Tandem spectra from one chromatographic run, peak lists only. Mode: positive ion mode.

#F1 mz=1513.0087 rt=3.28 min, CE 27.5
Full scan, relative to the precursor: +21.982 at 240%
# m/z;Intensity
104.1073;1.00
130.0549;0.15
162.3983;0.18
184.0736;0.78
251.6116;0.17
276.7090;0.17
459.2497;0.20
496.3404;0.50
522.3513;0.21
1346.3821;0.19

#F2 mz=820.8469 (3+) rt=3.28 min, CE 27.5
# m/z;Intensity
177.1130;0.12
239.1497;0.06
283.1762;0.06
309.2796;1.00
310.2827;0.25
327.2054;0.06
489.5595;0.04
1029.7848;0.05
1345.6687;0.04
1516.4574;0.05

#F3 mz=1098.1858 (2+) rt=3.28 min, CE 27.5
# m/z;Intensity
177.1128;0.14
309.2793;1.00
309.3098;0.11
310.2842;0.20
485.2676;0.17
518.3214;0.11
544.3430;0.20
551.3813;0.09
868.0261;0.11
1821.4598;0.11

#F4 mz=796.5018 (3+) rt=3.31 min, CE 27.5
# m/z;Intensity
177.1128;0.20
239.1511;0.07
243.1236;0.05
283.1763;0.06
309.2796;1.00
310.2838;0.13
327.2040;0.07
371.2295;0.05
375.2033;0.06
419.2292;0.05

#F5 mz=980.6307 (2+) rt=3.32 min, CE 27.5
# m/z;Intensity
155.0709;0.03
175.0963;0.04
177.1128;0.12
283.1746;0.03
287.1494;0.03
309.2795;1.00
310.2830;0.04
375.2039;0.03
423.8052;0.02
463.2572;0.02

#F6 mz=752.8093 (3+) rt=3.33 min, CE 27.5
# m/z;Intensity
155.0704;0.07
177.1120;0.19
195.1235;0.08
239.1487;0.07
309.2797;1.00
310.2820;0.22
327.2019;0.06
1183.9003;0.06
2115.7444;0.06
2217.6768;0.06

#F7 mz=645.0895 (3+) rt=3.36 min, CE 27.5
# m/z;Intensity
133.0864;0.52
177.1123;0.19
239.1489;0.06
283.2643;0.20
287.0299;0.05
304.9366;0.05
309.2794;1.00
310.2825;0.11
687.9799;0.07
704.2183;0.06

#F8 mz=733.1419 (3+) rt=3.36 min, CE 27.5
# m/z;Intensity
155.0704;0.02
175.0964;0.02
177.1127;0.15
239.1493;0.03
283.1756;0.03
309.2794;1.00
310.2828;0.20
327.2025;0.03
371.2274;0.03
375.2008;0.02

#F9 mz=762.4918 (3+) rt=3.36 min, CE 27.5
# m/z;Intensity
175.0968;0.03
177.1127;0.13
199.0965;0.03
283.1754;0.04
309.2795;1.00
310.2833;0.13
327.2016;0.03
371.2286;0.04
415.2567;0.03
503.3101;0.04

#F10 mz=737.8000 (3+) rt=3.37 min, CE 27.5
# m/z;Intensity
177.1122;0.20
219.1226;0.10
283.1765;0.10
283.2656;0.12
309.2791;1.00
310.2824;0.36
512.1472;0.14
701.0397;0.13
705.4466;0.14
1759.2112;0.16

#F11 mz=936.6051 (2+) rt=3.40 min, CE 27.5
# m/z;Intensity
131.0707;0.04
133.0864;0.36
155.0706;0.03
175.0968;0.03
177.1127;0.11
283.1768;0.03
309.2797;1.00
310.2830;0.19
327.2026;0.03
419.2269;0.03

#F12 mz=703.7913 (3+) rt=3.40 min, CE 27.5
# m/z;Intensity
155.0701;0.03
175.0964;0.03
177.1127;0.13
221.1383;0.02
283.1756;0.04
309.2797;1.00
310.2831;0.19
327.2029;0.03
415.2547;0.03

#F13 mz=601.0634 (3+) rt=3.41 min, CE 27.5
# m/z;Intensity
133.0861;0.87
149.7297;0.33
175.6306;0.32
237.6870;0.37
283.2632;1.00
309.2787;0.76
372.7122;0.53
396.1526;0.51
1738.6566;0.54
1784.6720;0.54

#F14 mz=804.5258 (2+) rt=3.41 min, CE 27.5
# m/z;Intensity
111.0443;0.09
131.0708;0.07
133.0863;1.00
155.0708;0.08
177.1125;0.32
239.1494;0.08
283.1755;0.09
309.2795;0.83
327.2019;0.08
419.2282;0.07

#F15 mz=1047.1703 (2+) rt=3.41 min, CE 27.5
# m/z;Intensity
177.1123;0.12
309.2793;1.00
310.2832;0.17
459.2477;0.20
485.2664;0.07
486.2718;0.05
492.3077;0.17
518.3226;0.16
551.3834;0.11
1736.0356;0.06

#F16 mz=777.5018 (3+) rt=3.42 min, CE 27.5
# m/z;Intensity
175.0968;0.06
177.1127;0.17
283.1778;0.05
309.2795;1.00
310.2822;0.28
327.2030;0.04
371.2279;0.06
868.5469;0.04
1024.5623;0.05
1045.8248;0.04

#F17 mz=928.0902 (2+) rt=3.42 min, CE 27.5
# m/z;Intensity
131.0704;0.04
133.0863;0.38
175.0961;0.03
177.1119;0.11
309.2797;1.00
310.2829;0.22
353.3093;0.03
594.9278;0.04
1096.0527;0.04
1360.7000;0.04

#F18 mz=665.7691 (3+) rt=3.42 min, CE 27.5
# m/z;Intensity
177.1129;0.11
234.2309;0.08
276.6690;0.08
283.2642;1.00
554.1776;0.09
607.5433;0.09
846.2253;0.09
1484.2584;0.09
1503.2668;0.09
1564.9384;0.11

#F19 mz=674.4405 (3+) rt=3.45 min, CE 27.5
# m/z;Intensity
155.0703;0.03
175.0969;0.03
177.1127;0.17
239.1501;0.03
283.1759;0.04
283.2641;0.03
309.2796;1.00
310.2829;0.20
327.2011;0.03
371.2295;0.04

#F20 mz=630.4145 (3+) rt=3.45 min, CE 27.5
# m/z;Intensity
133.0864;0.53
177.1125;0.18
185.6943;0.07
283.1752;0.07
283.2651;0.22
309.2794;1.00
310.2838;0.18
416.1105;0.07
935.5673;0.07
1120.4979;0.08

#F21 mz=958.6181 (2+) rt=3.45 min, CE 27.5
# m/z;Intensity
133.0863;0.31
155.0700;0.03
175.0966;0.02
177.1125;0.10
221.1388;0.02
283.1767;0.02
309.2796;1.00
310.2829;0.17
419.2292;0.02

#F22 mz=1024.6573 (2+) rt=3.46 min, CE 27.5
# m/z;Intensity
155.0705;0.03
177.1122;0.09
184.0733;0.04
189.3970;0.03
309.2794;1.00
310.2825;0.14
351.3911;0.02
353.3052;0.04
496.3389;0.05
566.1480;0.03

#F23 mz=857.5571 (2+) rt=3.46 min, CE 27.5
# m/z;Intensity
133.0864;0.27
177.1122;0.09
283.2320;0.04
283.2639;1.00
287.1510;0.02
309.2797;0.04
423.5689;0.02
460.1858;0.03
551.9930;0.03
1278.6594;0.03

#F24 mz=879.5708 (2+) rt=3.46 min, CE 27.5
# m/z;Intensity
133.0863;0.31
155.0698;0.04
177.1124;0.08
283.2636;1.00
309.2808;0.06
327.2045;0.04
392.3963;0.04
972.8628;0.04
1736.3839;0.05
1738.7145;0.06

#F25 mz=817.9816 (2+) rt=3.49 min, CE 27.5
# m/z;Intensity
131.0703;0.07
133.0863;0.90
137.0598;0.07
155.0703;0.08
175.0965;0.06
177.1128;0.26
195.1234;0.05
309.2796;1.00
375.2029;0.06
419.2299;0.06

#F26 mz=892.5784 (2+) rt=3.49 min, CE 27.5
# m/z;Intensity
131.0699;0.03
133.0863;0.29
137.0593;0.03
155.0698;0.03
177.1126;0.10
283.1757;0.02
309.2794;1.00
310.2824;0.04
327.2022;0.03
375.2037;0.02

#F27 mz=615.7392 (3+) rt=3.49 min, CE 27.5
# m/z;Intensity
133.0863;0.52
164.3524;0.07
177.1126;0.12
283.2631;0.18
309.2797;1.00
310.2826;0.26
500.4845;0.09
557.1630;0.72
684.1957;0.10
1026.6482;0.12

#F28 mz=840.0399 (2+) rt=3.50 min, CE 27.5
# m/z;Intensity
131.0703;0.06
133.0863;0.64
137.0598;0.04
155.0703;0.05
177.1127;0.18
239.1491;0.05
309.2795;1.00
310.2834;0.21
327.2027;0.03
419.2275;0.04

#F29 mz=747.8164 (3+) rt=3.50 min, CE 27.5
# m/z;Intensity
177.1129;0.18
221.1394;0.05
283.1780;0.06
283.2637;0.54
284.2671;0.10
309.2794;1.00
310.2836;0.11
373.5244;0.06
616.7566;0.05
1289.9972;0.06

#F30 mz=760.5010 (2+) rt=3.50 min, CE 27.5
# m/z;Intensity
111.0448;0.07
131.0708;0.08
133.0863;1.00
137.0602;0.07
155.0708;0.07
177.1127;0.23
239.1500;0.06
243.1234;0.06
283.1759;0.07
309.2796;0.57

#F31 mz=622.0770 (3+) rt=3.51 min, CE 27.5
# m/z;Intensity
184.0739;1.00
213.6411;0.16
220.3283;0.16
242.8893;0.17
283.2641;0.39
510.1626;0.20
554.4521;0.19
608.3122;0.23
849.9439;0.20
1562.7285;0.27

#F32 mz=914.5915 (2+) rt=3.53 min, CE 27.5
# m/z;Intensity
133.0864;0.27
137.0593;0.02
155.0700;0.02
177.1127;0.07
283.1756;0.03
309.2796;1.00
310.2830;0.04
463.2560;0.02

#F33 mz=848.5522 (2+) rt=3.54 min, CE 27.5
# m/z;Intensity
133.0863;0.29
155.0703;0.02
177.1125;0.10
283.1770;0.02
309.2795;1.00
310.2829;0.04
327.2030;0.02
331.1767;0.02
419.2291;0.02

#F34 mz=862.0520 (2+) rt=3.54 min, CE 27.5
# m/z;Intensity
131.0703;0.04
133.0864;0.35
137.0598;0.02
155.0702;0.03
175.0963;0.02
177.1130;0.12
309.2795;1.00
310.2830;0.19
331.1750;0.03
419.2298;0.02

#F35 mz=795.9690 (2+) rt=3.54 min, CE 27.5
# m/z;Intensity
111.0439;0.06
131.0700;0.05
133.0864;0.68
137.0595;0.05
155.0701;0.06
177.1128;0.23
239.1498;0.05
287.1510;0.05
309.2795;1.00
375.2026;0.06

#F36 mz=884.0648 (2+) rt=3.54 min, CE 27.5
# m/z;Intensity
131.0703;0.03
133.0864;0.31
137.0602;0.03
177.1131;0.10
239.1495;0.03
287.1531;0.02
309.2795;1.00
310.2840;0.06
331.1757;0.03
1078.0306;0.03

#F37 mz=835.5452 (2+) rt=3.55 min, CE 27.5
# m/z;Intensity
133.0863;0.25
177.1123;0.10
283.2320;0.04
283.2639;1.00
284.2676;0.21
287.1497;0.03
309.2811;0.05
331.1750;0.03
934.9128;0.03
1620.3411;0.04

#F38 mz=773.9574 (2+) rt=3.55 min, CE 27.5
# m/z;Intensity
111.0439;0.07
113.0597;0.07
133.0864;0.94
137.0595;0.07
155.0704;0.08
177.1126;0.29
239.1497;0.06
283.1766;0.08
287.1494;0.07
309.2796;1.00

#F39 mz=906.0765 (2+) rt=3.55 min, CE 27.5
# m/z;Intensity
133.0864;0.32
155.0703;0.04
177.1125;0.09
309.2797;1.00
310.2824;0.11
457.9771;0.04
514.5031;0.04
643.6380;0.04
993.4657;0.05
1440.1849;0.05

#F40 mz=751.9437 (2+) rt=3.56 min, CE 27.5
# m/z;Intensity
111.0445;0.08
113.0602;0.06
131.0708;0.08
133.0864;1.00
137.0602;0.05
155.0705;0.07
175.0969;0.05
177.1128;0.22
243.1234;0.06
309.2795;0.59

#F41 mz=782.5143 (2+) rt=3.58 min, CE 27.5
# m/z;Intensity
111.0443;0.04
133.0864;0.43
137.0600;0.04
177.1128;0.12
239.1497;0.04
283.1748;0.04
309.2797;1.00
310.2829;0.04
375.2025;0.04
419.2288;0.04

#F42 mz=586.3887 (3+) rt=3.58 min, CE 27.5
# m/z;Intensity
122.5562;0.25
133.0859;0.32
200.8464;0.28
209.7881;0.29
259.8662;0.34
299.4970;0.37
309.2803;1.00
459.2481;0.61
518.3237;0.96
527.2582;0.97

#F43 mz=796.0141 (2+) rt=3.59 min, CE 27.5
# m/z;Intensity
111.0442;0.04
133.0864;0.49
155.0706;0.04
177.1127;0.14
239.1502;0.04
283.1758;0.03
287.1503;0.03
309.2797;1.00
310.2831;0.06
419.2308;0.03

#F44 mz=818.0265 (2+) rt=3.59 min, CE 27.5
# m/z;Intensity
113.0597;0.04
131.0702;0.04
133.0864;0.43
137.0600;0.03
155.0703;0.03
175.0974;0.03
177.1126;0.12
283.1747;0.03
309.2795;1.00
310.2830;0.20

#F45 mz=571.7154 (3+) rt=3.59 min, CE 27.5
# m/z;Intensity
184.0736;0.64
375.0399;0.23
381.7042;0.25
445.2710;0.96
504.3453;0.86
512.2864;1.00
513.2881;0.87
580.6553;0.25
786.7300;0.28
1677.7844;0.34

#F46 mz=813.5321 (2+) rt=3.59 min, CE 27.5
# m/z;Intensity
133.0863;0.22
177.1128;0.09
261.3134;0.04
283.2642;1.00
287.1517;0.04
309.2810;0.08
322.3183;0.05
466.1156;0.04
478.0910;0.04
1113.8003;0.06

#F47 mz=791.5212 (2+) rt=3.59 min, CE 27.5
# m/z;Intensity
133.0863;0.26
177.1124;0.07
283.2642;1.00
284.2675;0.19
286.0406;0.04
302.1952;0.04
309.2789;0.10
327.2043;0.04
462.6752;0.05
485.0904;0.05

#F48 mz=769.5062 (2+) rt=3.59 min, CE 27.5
# m/z;Intensity
131.0705;0.05
131.8282;0.05
133.0862;0.33
134.0848;0.04
177.1133;0.09
241.1781;0.05
283.2641;1.00

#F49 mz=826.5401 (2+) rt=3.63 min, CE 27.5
# m/z;Intensity
131.0700;0.03
133.0864;0.26
155.0707;0.03
175.0965;0.02
177.1128;0.08
239.1497;0.02
309.2796;1.00
310.2827;0.04
327.2026;0.02
331.1758;0.03

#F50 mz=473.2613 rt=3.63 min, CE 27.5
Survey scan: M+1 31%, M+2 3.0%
# m/z;Intensity
53.9825;0.03
72.9113;0.03
91.9500;0.11
109.1020;0.03
146.9825;0.33
327.2899;0.27
429.2358;0.04
473.2654;1.00

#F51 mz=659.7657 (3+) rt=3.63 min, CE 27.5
# m/z;Intensity
177.1125;0.15
239.1482;0.04
283.1778;0.05
309.2797;1.00
310.2841;0.17
327.2022;0.05
618.1920;0.04
619.1862;0.25
1232.4559;0.04
1485.7079;0.05

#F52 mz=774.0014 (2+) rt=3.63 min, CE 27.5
# m/z;Intensity
133.0864;0.41
137.0597;0.03
155.0706;0.04
177.1129;0.10
239.1494;0.03
309.2795;1.00
310.2838;0.04
327.2013;0.03
331.1779;0.03
375.2022;0.03

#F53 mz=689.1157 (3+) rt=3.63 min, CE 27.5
# m/z;Intensity
289.4329;0.07
309.2794;1.00
309.4333;0.06
310.2843;0.09
369.9740;0.06
725.7194;0.07
834.7767;0.07
1248.1554;0.10
1292.9672;0.07
1949.1812;0.09

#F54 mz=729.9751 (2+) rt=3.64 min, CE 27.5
# m/z;Intensity
113.0601;0.05
131.0710;0.06
133.0864;0.73
137.0609;0.07
155.0710;0.07
177.1129;0.17
239.1495;0.05
283.1754;0.05
309.2793;1.00
375.2033;0.05

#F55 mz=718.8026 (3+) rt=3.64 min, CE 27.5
# m/z;Intensity
177.1134;0.18
309.2802;1.00
310.2848;0.22
422.5335;0.12
607.8193;0.12
887.4188;0.13
1191.1063;0.15
1493.7104;0.16
1592.1743;0.16
2049.7356;0.16

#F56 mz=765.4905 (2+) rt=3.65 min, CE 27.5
# m/z;Intensity
109.5209;0.14
133.0862;0.85
153.5711;0.13
177.1123;0.28
187.2321;0.14
222.3248;0.15
245.4499;0.16
309.2798;1.00

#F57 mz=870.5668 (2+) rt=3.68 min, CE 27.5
# m/z;Intensity
131.0699;0.02
133.0863;0.30
155.0705;0.03
177.1126;0.09
309.2795;1.00
310.2832;0.17
311.2935;0.02
331.1760;0.02

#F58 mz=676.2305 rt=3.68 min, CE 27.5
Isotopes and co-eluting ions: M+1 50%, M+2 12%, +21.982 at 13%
# m/z;Intensity
557.1653;0.10
616.1789;1.00
657.2074;0.02

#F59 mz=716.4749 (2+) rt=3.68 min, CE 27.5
# m/z;Intensity
131.0709;0.04
133.0863;0.49
137.0604;0.04
155.0711;0.04
175.0973;0.04
177.1127;0.16
184.0743;0.09
195.1240;0.05
309.2794;1.00
310.2833;0.05

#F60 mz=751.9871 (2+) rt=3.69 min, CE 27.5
# m/z;Intensity
111.0445;0.04
113.0603;0.04
131.0706;0.05
133.0864;0.57
155.0705;0.06
177.1126;0.14
195.1236;0.04
309.2795;1.00
310.2812;0.04
331.1759;0.04

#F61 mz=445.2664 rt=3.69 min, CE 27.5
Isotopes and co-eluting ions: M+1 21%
# m/z;Intensity
78.9415;0.09
91.9494;0.22
91.9548;0.14
115.9130;0.12
356.0459;0.15
399.3579;0.11
445.2702;1.00

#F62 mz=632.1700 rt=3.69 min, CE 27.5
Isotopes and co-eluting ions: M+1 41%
# m/z;Intensity
91.9484;0.56
91.9547;0.62
145.0988;0.24
201.0553;0.25
239.9614;0.25
408.6548;0.24
456.0279;0.25
573.1576;0.29
614.1637;0.40
632.1696;1.00

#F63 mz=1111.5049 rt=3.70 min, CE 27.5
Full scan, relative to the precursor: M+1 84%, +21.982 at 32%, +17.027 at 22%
# m/z;Intensity
91.9489;0.33
91.9551;0.16
104.1073;0.20
222.2665;0.09
616.1799;1.00

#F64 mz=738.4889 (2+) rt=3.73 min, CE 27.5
# m/z;Intensity
111.0446;0.04
133.0863;0.39
155.0707;0.04
177.1123;0.10
239.1499;0.04
287.1489;0.05
309.2795;1.00
310.2831;0.04
331.1751;0.04
375.2027;0.04

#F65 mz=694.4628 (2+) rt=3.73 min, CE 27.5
# m/z;Intensity
111.0442;0.08
133.0863;0.42
155.0712;0.06
177.1132;0.11
184.0747;0.07
267.4416;0.05
309.2791;1.00
310.2852;0.06
911.7685;0.05
1262.2860;0.06

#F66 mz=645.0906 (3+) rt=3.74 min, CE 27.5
# m/z;Intensity
133.0861;0.05
177.1128;0.04
253.1931;0.03
286.9909;0.41
309.2797;0.14
465.2362;1.00
647.3891;0.04
843.1139;0.04
843.9050;0.04
929.2728;0.05

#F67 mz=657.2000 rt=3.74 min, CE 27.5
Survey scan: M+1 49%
# m/z;Intensity
91.9509;0.04
557.1660;0.11
616.1789;1.00
657.2053;0.02

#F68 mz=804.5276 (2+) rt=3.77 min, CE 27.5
# m/z;Intensity
131.0702;0.04
133.0864;0.26
137.0598;0.03
155.0700;0.02
177.1123;0.09
243.1235;0.02
287.1507;0.03
309.2794;1.00
310.2839;0.05
419.2263;0.03

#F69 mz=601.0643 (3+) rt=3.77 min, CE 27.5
# m/z;Intensity
184.0737;1.00
185.0773;0.08
335.0755;0.08
341.3075;0.25
386.8826;0.10
496.3254;0.10
514.5590;0.10
613.1111;0.10
681.6185;0.12
1380.9657;0.12

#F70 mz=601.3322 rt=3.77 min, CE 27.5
# m/z;Intensity
91.9495;0.33
91.9554;0.21
155.0120;0.12
184.0734;1.00
185.0785;0.11
237.9874;0.12
440.8163;0.13
542.1996;0.11
559.1708;0.13

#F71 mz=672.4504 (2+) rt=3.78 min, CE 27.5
# m/z;Intensity
133.0862;0.28
146.9814;0.09
177.1141;0.12
184.0741;0.35
309.2799;0.70
477.8626;0.09
487.2796;0.10
489.3571;1.00
613.3495;0.48
761.8849;0.09

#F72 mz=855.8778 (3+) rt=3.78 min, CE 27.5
# m/z;Intensity
177.1125;0.19
219.0243;0.09
269.7476;0.10
309.2785;0.10
311.2956;1.00
323.2594;0.11
415.9131;0.09
643.4054;0.10
1833.5078;0.14
1907.4268;0.14

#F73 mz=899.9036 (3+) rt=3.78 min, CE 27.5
# m/z;Intensity
227.8074;0.12
292.9089;0.14
311.2948;1.00
348.3174;0.15
349.7227;0.15
480.7311;0.17
514.1716;0.21
551.0746;0.19
1172.0239;0.18

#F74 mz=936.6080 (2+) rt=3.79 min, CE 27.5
# m/z;Intensity
131.3373;0.10
133.0859;0.41
217.1538;0.12
257.4627;0.11
309.2790;1.00
378.7060;0.15
642.0148;0.15
743.4548;0.18
866.9276;0.17
1138.0103;0.19

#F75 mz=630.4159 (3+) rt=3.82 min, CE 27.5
# m/z;Intensity
186.2083;0.32
217.5995;0.32
219.1316;0.38
257.4192;0.37
262.0826;0.53
527.2095;1.00
603.1669;0.47
927.1430;0.51
983.7032;0.53
1046.4076;0.53

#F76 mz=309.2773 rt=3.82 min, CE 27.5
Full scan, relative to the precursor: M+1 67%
# m/z;Intensity
64.0780;0.15
70.0583;0.20
91.9487;0.47
91.9549;0.40
214.7718;0.22
226.0441;0.25
286.0103;0.25
309.2803;1.00

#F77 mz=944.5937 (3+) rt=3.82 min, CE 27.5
# m/z;Intensity
218.1313;0.30
309.2782;0.49
311.2946;1.00
315.2887;0.35
350.0146;0.36
420.2847;0.36
546.3574;0.54
574.1943;0.46
1225.9196;0.48
1567.1523;0.52

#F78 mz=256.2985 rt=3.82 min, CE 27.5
# m/z;Intensity
60.0813;0.01
256.3007;1.00

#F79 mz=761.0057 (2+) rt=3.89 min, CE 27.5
# m/z;Intensity
105.9227;0.11
107.9404;0.11
133.0862;0.87
177.1134;0.30
184.0751;0.31
309.2788;1.00
310.2851;0.25
360.3830;0.12
562.7850;0.13
1119.9279;0.17

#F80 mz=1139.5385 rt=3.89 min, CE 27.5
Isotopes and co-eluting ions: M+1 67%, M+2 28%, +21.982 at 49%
# m/z;Intensity
86.0968;0.11
104.1074;0.04
146.9823;0.07
487.2797;0.06
488.2845;0.05
546.3561;0.05
547.3571;0.05
548.3583;0.02
616.1790;1.00
657.2026;0.03

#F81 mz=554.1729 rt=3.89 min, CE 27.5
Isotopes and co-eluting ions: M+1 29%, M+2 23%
# m/z;Intensity
94.1126;0.28
104.1075;1.00
168.0185;0.35
184.0740;0.63
233.7942;0.33
329.7809;0.39
351.9165;0.30

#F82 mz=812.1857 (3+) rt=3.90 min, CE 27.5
# m/z;Intensity
184.0730;0.29
292.5334;0.32
295.0787;0.25
309.2805;0.45
311.2949;1.00
397.1642;0.26
460.5617;0.27
1211.5792;0.45
1270.5719;0.36
1612.9874;0.37

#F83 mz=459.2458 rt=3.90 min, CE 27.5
# m/z;Intensity
91.9515;1.00
146.9826;0.75
289.1213;0.32
459.2499;0.86

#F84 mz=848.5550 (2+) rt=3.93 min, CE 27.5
# m/z;Intensity
133.0858;1.00
133.0942;0.16
177.1125;0.25
184.0735;0.24
184.2012;0.18
277.9644;0.22
285.5479;0.22
309.2805;0.93
1081.5808;0.33
1093.9403;0.33

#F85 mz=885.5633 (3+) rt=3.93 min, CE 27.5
# m/z;Intensity
212.2972;0.25
260.4333;0.29
309.2787;0.63
311.2962;1.00
352.4604;0.32
500.6457;0.35
2527.7039;0.52

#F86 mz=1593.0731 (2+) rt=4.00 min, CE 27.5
# m/z;Intensity
487.2811;0.58
538.3887;0.04
546.3550;1.00
1069.7212;0.13

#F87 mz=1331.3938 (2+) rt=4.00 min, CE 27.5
# m/z;Intensity
341.3054;0.03
487.2812;0.79
488.2843;0.11
538.3893;0.03
546.3550;1.00
547.3581;0.17
1069.7206;0.09
1070.7252;0.04

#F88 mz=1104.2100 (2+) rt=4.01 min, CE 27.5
# m/z;Intensity
419.5491;0.03
487.2812;0.82
488.2831;0.13
546.3552;1.00
547.3592;0.21
725.8206;0.03
847.1023;0.03
988.5965;0.04
1069.7172;0.06
1070.7062;0.04

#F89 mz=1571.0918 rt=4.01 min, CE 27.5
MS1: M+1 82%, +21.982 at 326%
# m/z;Intensity
184.0739;0.54
506.3626;0.17
524.3727;1.00

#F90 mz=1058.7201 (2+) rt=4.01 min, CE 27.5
# m/z;Intensity
181.2588;0.34
184.0735;0.99
214.4890;0.31
274.9154;0.34
344.0717;0.29
409.4409;0.41
524.3752;1.00
854.7439;0.43
1144.4734;0.45
1946.4851;0.52

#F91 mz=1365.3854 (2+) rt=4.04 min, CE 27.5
# m/z;Intensity
341.3053;0.02
487.2808;0.65
488.2846;0.08
538.3884;0.04
546.3546;1.00
547.3594;0.18
1069.7195;0.15
1070.7241;0.05

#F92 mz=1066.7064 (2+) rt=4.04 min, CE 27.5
# m/z;Intensity
166.0237;0.39
184.0747;0.57
341.3094;0.50
434.7828;0.59
481.8071;0.59
513.8121;0.64
543.3481;1.00
884.1873;0.69
898.1217;0.70
982.5906;0.89

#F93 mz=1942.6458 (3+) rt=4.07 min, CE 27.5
# m/z;Intensity
487.2813;0.44
546.3582;1.00
547.3577;0.21
602.9571;0.18
683.5352;0.17
1069.7328;0.26
1958.4752;0.21
2194.5288;0.23
2856.5371;0.24
5724.7349;0.30

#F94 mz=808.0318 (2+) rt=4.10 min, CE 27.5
# m/z;Intensity
133.0863;1.00
141.4150;0.43
158.7854;0.46
184.0736;0.65
219.1762;0.52
261.1140;0.49
336.1291;0.55
487.2820;0.78
713.9642;0.77
1251.1456;0.76

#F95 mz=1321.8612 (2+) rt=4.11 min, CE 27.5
# m/z;Intensity
487.2808;0.87
488.2873;0.12
546.2739;0.06
546.3557;1.00
546.4363;0.04
547.3600;0.13
597.1038;0.05
792.7035;0.04
1049.6636;0.04
1845.3873;0.04

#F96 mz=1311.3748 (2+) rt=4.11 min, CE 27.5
# m/z;Intensity
184.0736;0.26
240.0951;0.07
328.9689;0.07
480.3566;0.09
487.2814;0.77
488.2838;0.14
524.3741;0.37
525.3754;0.13
546.3535;1.00
547.3589;0.31

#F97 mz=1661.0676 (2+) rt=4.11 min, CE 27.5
# m/z;Intensity
487.2793;0.45
546.3552;1.00
564.5398;0.11
945.9471;0.10
1069.7264;0.21
1564.2534;0.09
2078.2402;0.11
2207.7253;0.10
2545.8442;0.10
2930.7686;0.12

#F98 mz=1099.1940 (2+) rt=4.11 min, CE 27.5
# m/z;Intensity
466.8928;0.10
487.2806;0.96
488.2868;0.22
546.3542;1.00
547.3599;0.28
1125.1298;0.14
1175.5009;0.11
1474.3101;0.11
2047.9285;0.12
2048.6108;0.13

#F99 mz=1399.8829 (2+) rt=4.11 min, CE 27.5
# m/z;Intensity
257.5258;0.08
432.6888;0.08
483.0910;0.09
487.2802;0.66
488.2825;0.12
546.3555;1.00
547.3643;0.13
1004.5480;0.09
1069.7382;0.12
1807.4253;0.11

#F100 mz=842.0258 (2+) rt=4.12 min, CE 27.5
# m/z;Intensity
125.9816;0.38
126.1031;0.36
133.0859;1.00
135.0736;0.35
168.3891;0.39
309.2822;0.56
311.2949;0.60
601.7604;0.58
778.9395;0.65
826.7835;0.74

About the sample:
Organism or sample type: Mus musculus
MS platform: Thermo Q Exactive Orbitrap
This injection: material: blood plasma; treatment: dimethyl fumarate; medium: control diet; sample source: Plasma; chromatography: Reversed phase; Thermo Acclaim C30 (150 x 2.1mm,3um); diet: ctrl
Project: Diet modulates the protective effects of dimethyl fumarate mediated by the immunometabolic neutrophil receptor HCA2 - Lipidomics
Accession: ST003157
